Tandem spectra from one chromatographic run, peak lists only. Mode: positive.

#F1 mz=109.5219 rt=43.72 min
VS (> 60 %)	87.0044
S (25–60 %)	77.9992
M (5–25 %)	69.0453
W (≤ 5 %)	72.9375 / 86.0067

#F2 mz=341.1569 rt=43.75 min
VS (> 60 %)	341.1561
M (5–25 %)	213.0728 / 237.1098 / 299.1083
W (≤ 5 %)	51.9577 / 56.9654 / 64.9780 / 86.0968 / 92.0282 / 95.0422 / 127.0360 / 237.2988 / 273.1416

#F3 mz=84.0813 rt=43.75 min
VS (> 60 %)	84.0812
S (25–60 %)	56.0502
W (≤ 5 %)	55.0549 / 57.0534 / 67.0547

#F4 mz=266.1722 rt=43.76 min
VS (> 60 %)	266.1716
M (5–25 %)	243.0531
W (≤ 5 %)	55.0546 / 56.9653 / 64.9464 / 64.9778 / 98.0599 / 121.0518 / 127.0377 / 136.0616 / 243.0895 / 245.3063

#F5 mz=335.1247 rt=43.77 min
VS (> 60 %)	335.1220
M (5–25 %)	56.9655 / 64.9780 / 198.9113 / 216.9235 / 266.8997 / 271.0848 / 275.0934 / 317.2089

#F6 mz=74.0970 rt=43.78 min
VS (> 60 %)	74.0969
S (25–60 %)	56.0502
M (5–25 %)	57.0342
W (≤ 5 %)	57.0454

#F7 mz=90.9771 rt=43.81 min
VS (> 60 %)	73.0845
M (5–25 %)	54.9657 / 72.9606

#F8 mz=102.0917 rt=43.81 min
VS (> 60 %)	56.9654
S (25–60 %)	70.0131 / 79.0183
M (5–25 %)	61.0077 / 88.0233 / 102.0913
W (≤ 5 %)	72.0811

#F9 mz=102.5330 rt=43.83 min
VS (> 60 %)	56.9654
S (25–60 %)	70.0132 / 79.0183
M (5–25 %)	59.0609
W (≤ 5 %)	61.0079 / 74.0967

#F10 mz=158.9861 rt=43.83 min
VS (> 60 %)	117.9595
S (25–60 %)	76.9334 / 90.9769 / 97.9916
M (5–25 %)	56.9655 / 58.9610 / 94.9438 / 115.0465 / 116.0018 / 117.9974 / 134.0123 / 135.9700 / 136.0079 / 139.0177 / 158.9860

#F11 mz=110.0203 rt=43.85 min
VS (> 60 %)	87.0044
S (25–60 %)	77.9992
M (5–25 %)	69.0452

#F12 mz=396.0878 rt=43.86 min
VS (> 60 %)	336.0656
S (25–60 %)	104.9925 / 216.0239 / 396.0867
M (5–25 %)	62.9823 / 104.0086 / 132.9874 / 144.0394 / 172.0340

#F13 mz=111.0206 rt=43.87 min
VS (> 60 %)	88.0046
M (5–25 %)	78.9993 / 97.0098
W (≤ 5 %)	111.0204

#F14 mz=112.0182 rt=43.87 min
VS (> 60 %)	89.0023
M (5–25 %)	69.0452 / 79.9970 / 88.0045 / 95.0242 / 98.0075 / 112.0182

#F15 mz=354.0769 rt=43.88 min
VS (> 60 %)	132.9871 / 354.0762
S (25–60 %)	244.0786
M (5–25 %)	62.9824 / 104.0083 / 104.9925 / 146.0187 / 216.0241 / 226.0683 / 336.0650
W (≤ 5 %)	70.9426

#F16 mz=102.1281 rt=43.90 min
VS (> 60 %)	56.9654
S (25–60 %)	70.0131 / 79.0183
M (5–25 %)	61.0080 / 88.0235 / 102.1279

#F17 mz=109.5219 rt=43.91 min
VS (> 60 %)	87.0044
S (25–60 %)	77.9992
W (≤ 5 %)	69.0453 / 72.9375 / 86.0067 / 96.0095

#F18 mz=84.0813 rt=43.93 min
VS (> 60 %)	84.0811
M (5–25 %)	56.0501
W (≤ 5 %)	55.0549 / 57.0535 / 67.0547

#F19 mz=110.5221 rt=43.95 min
VS (> 60 %)	87.0044 / 88.0046
S (25–60 %)	77.9992
M (5–25 %)	78.9993 / 97.0098
W (≤ 5 %)	69.0453

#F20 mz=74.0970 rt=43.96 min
VS (> 60 %)	74.0969
S (25–60 %)	56.0502
M (5–25 %)	57.0341
W (≤ 5 %)	57.0454

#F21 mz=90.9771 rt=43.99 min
VS (> 60 %)	73.0845
M (5–25 %)	56.9910 / 65.0392

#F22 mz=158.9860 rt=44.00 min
VS (> 60 %)	117.9595
S (25–60 %)	76.9334 / 90.9769 / 97.9915
M (5–25 %)	56.9654 / 58.9611 / 94.9437 / 115.0470 / 116.0018 / 117.9975 / 134.0125 / 135.9698 / 136.0077 / 139.0180 / 158.9859
W (≤ 5 %)	64.9779 / 106.0413

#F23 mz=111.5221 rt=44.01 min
VS (> 60 %)	88.0045
S (25–60 %)	89.0022
M (5–25 %)	56.9655 / 78.9993 / 79.9969 / 95.0243 / 97.0097 / 98.0073

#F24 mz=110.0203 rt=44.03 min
VS (> 60 %)	87.0044
S (25–60 %)	77.9992
M (5–25 %)	69.0452
W (≤ 5 %)	72.9374 / 96.0095

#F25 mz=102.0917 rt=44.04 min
VS (> 60 %)	56.9654
S (25–60 %)	70.0130 / 79.0183
M (5–25 %)	61.0079 / 88.0234 / 102.0917
W (≤ 5 %)	60.0450

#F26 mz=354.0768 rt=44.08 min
VS (> 60 %)	132.9871 / 354.0764
S (25–60 %)	104.9925 / 244.0784 / 336.0656
M (5–25 %)	62.9824 / 64.9780 / 104.0086 / 146.0189 / 216.0237 / 226.0680

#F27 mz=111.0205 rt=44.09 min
VS (> 60 %)	88.0046
M (5–25 %)	78.9994 / 97.0098

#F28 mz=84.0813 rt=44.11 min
VS (> 60 %)	84.0812
M (5–25 %)	56.0502
W (≤ 5 %)	55.0550 / 57.0535 / 67.0548

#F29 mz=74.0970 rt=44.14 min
VS (> 60 %)	74.0969
S (25–60 %)	56.0501
M (5–25 %)	57.0341
W (≤ 5 %)	57.0454

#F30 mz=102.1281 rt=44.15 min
VS (> 60 %)	56.9654
S (25–60 %)	70.0131 / 79.0183
M (5–25 %)	61.0079 / 88.0235 / 102.1280

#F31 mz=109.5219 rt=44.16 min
VS (> 60 %)	87.0044
S (25–60 %)	77.9992
W (≤ 5 %)	69.0453 / 72.9375 / 96.0094

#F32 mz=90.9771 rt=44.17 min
VS (> 60 %)	73.0844
M (5–25 %)	65.0392 / 67.0504

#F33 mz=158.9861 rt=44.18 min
VS (> 60 %)	117.9596
S (25–60 %)	76.9334 / 90.9770 / 97.9915
M (5–25 %)	56.9655 / 58.9611 / 94.9438 / 115.0469 / 116.0019 / 117.9976 / 134.0125 / 135.9700 / 136.0081 / 158.9859
W (≤ 5 %)	72.0814 / 106.0416 / 118.9674 / 139.0179

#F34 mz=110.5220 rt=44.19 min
VS (> 60 %)	88.0046
S (25–60 %)	77.9992 / 87.0044
M (5–25 %)	78.9993 / 97.0098
W (≤ 5 %)	69.0452 / 79.0182

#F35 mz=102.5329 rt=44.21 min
VS (> 60 %)	56.9654
S (25–60 %)	70.0131 / 79.0183
M (5–25 %)	59.0609 / 88.0235
W (≤ 5 %)	60.0814

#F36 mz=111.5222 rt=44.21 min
VS (> 60 %)	88.0046
S (25–60 %)	89.0022
M (5–25 %)	56.9655 / 78.9994 / 79.9970 / 95.0241 / 97.0097 / 98.0075

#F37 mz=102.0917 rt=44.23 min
VS (> 60 %)	56.9654
S (25–60 %)	70.0131 / 79.0183
M (5–25 %)	61.0079 / 88.0235 / 102.0913

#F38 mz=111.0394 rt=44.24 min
VS (> 60 %)	88.0046
M (5–25 %)	78.9994 / 97.0098

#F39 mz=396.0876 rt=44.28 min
VS (> 60 %)	336.0654
S (25–60 %)	104.9924 / 216.0239 / 396.0866
M (5–25 %)	62.9824 / 104.0084 / 132.9871 / 144.0396 / 172.0342
W (≤ 5 %)	286.0890

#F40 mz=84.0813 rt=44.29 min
VS (> 60 %)	84.0811
M (5–25 %)	56.0501
W (≤ 5 %)	55.0549 / 57.0535 / 67.0548

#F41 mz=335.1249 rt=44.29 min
VS (> 60 %)	335.1232
S (25–60 %)	70.0308
M (5–25 %)	64.9779 / 70.0267 / 216.9229 / 266.8979 / 275.0959
W (≤ 5 %)	53.9582

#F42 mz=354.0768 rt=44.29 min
VS (> 60 %)	132.9871 / 354.0761
S (25–60 %)	244.0783 / 336.0652
M (5–25 %)	62.9823 / 70.0802 / 104.0085 / 104.9924 / 146.0185 / 216.0241 / 226.0676

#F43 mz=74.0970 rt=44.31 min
VS (> 60 %)	74.0969
S (25–60 %)	56.0501
M (5–25 %)	57.0341
W (≤ 5 %)	57.0454

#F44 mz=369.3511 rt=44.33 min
VS (> 60 %)	369.3490
S (25–60 %)	67.0548 / 81.0702 / 95.0858 / 107.0857 / 109.1012 / 147.1165 / 161.1320
M (5–25 %)	64.9778 / 69.0703 / 83.0857 / 93.0701 / 105.0700 / 119.0856 / 121.1012 / 133.1011 / 135.1166 / 149.1324

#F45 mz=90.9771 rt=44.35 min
VS (> 60 %)	73.0846
M (5–25 %)	65.0390

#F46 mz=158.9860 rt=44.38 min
VS (> 60 %)	76.9334 / 117.9595
S (25–60 %)	90.9769 / 97.9915
M (5–25 %)	56.9655 / 58.9610 / 94.9437 / 115.0471 / 116.0019 / 117.9975 / 134.0124 / 135.9700 / 136.0081 / 139.0177 / 158.9858

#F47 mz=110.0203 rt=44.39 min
VS (> 60 %)	87.0043
S (25–60 %)	77.9992
M (5–25 %)	69.0452
W (≤ 5 %)	96.0095 / 110.0203

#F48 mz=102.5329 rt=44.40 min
VS (> 60 %)	56.9654
S (25–60 %)	70.0131 / 79.0183
M (5–25 %)	61.0078

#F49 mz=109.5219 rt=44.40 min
VS (> 60 %)	87.0043
S (25–60 %)	77.9992
W (≤ 5 %)	69.0452 / 72.9375

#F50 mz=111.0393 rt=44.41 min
VS (> 60 %)	88.0045
M (5–25 %)	78.9993 / 97.0097

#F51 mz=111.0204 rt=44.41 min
VS (> 60 %)	88.0045
M (5–25 %)	78.9993 / 97.0097 / 111.0203

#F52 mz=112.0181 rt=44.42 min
VS (> 60 %)	89.0022
M (5–25 %)	69.0452 / 79.9970 / 88.0045 / 95.0242 / 98.0075 / 112.0180

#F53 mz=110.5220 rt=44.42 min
VS (> 60 %)	88.0045
S (25–60 %)	77.9992 / 87.0044
M (5–25 %)	78.9993 / 97.0097

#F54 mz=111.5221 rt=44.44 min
VS (> 60 %)	88.0045
S (25–60 %)	89.0022
M (5–25 %)	56.9654 / 78.9992 / 79.9970 / 95.0241 / 97.0097 / 98.0074
W (≤ 5 %)	69.0452 / 70.0655

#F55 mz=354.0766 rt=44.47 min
VS (> 60 %)	132.9870 / 354.0763
S (25–60 %)	244.0783 / 336.0653
M (5–25 %)	62.9823 / 64.9778 / 104.0084 / 104.9925 / 146.0187 / 172.0341 / 216.0234 / 226.0683

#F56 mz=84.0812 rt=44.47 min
VS (> 60 %)	84.0811
M (5–25 %)	56.0501
W (≤ 5 %)	55.0549 / 57.0536 / 67.0547

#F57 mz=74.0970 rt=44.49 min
VS (> 60 %)	74.0969
S (25–60 %)	56.0501
M (5–25 %)	57.0341
W (≤ 5 %)	57.0453

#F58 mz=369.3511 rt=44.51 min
VS (> 60 %)	369.3494
S (25–60 %)	81.0702 / 95.0855 / 105.0698 / 109.1012 / 135.1167 / 147.1168 / 161.1323
M (5–25 %)	57.0704 / 67.0547 / 69.0703 / 83.0858 / 93.0701 / 107.0856 / 119.0855 / 123.1168 / 133.1013 / 149.1321

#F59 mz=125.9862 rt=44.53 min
VS (> 60 %)	84.9600
M (5–25 %)	102.9704 / 125.9861

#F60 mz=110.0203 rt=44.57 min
VS (> 60 %)	87.0043
S (25–60 %)	77.9992
M (5–25 %)	69.0452
W (≤ 5 %)	110.0199

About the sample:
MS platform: Q Exactive Plus
Run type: blank
Method: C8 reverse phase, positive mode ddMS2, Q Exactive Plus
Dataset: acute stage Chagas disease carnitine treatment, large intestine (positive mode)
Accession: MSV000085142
